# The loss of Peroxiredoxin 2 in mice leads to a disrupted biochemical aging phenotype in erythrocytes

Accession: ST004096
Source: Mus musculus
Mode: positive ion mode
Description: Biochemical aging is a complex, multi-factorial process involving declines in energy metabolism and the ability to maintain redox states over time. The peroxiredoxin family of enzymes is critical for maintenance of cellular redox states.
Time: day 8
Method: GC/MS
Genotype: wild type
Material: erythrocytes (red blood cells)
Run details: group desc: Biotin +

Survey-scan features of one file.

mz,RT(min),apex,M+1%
315.2,12.57,2.9e5,17
73.0,12.58,2.3e6,9
204.1,12.58,1.2e6,22
299.1,12.58,9.1e5,30
147.1,12.58,6.1e5,-
129.1,12.58,5.8e5,14
75.0,12.59,5.5e5,11
79.1,12.59,4.3e5,-
72.6,12.69,3.1e5,-
92.1,13.07,5.0e6,8
91.1,13.07,3.1e6,-
330.4,13.07,7.5e5,16
57.1,13.07,6.3e5,8
55.1,13.07,5.0e5,-
133.2,13.07,4.2e5,-
105.2,13.07,3.8e5,-
104.1,13.07,3.6e5,-
75.1,13.17,3.0e5,-
72.5,14.37,4.1e5,-
206.2,14.41,3.0e5,-
206.4,14.47,3.0e5,-
333.4,14.71,2.4e6,34
359.4,14.71,2.3e6,26
374.4,14.71,2.1e6,26
373.4,14.71,1.7e6,-
124.2,14.71,1.3e6,-
150.2,14.71,1.0e6,-
332.4,14.71,9.6e5,-
113.1,14.71,9.1e5,-
261.3,14.71,8.6e5,-
99.1,14.71,6.5e5,-
220.3,14.71,6.4e5,-
221.2,14.71,6.2e5,-
358.4,14.71,5.8e5,-
153.2,14.71,5.8e5,-
167.2,14.71,5.7e5,-
464.5,14.71,5.1e5,41
138.2,14.71,5.0e5,-
86.2,14.71,3.9e5,-
449.5,14.71,3.9e5,45
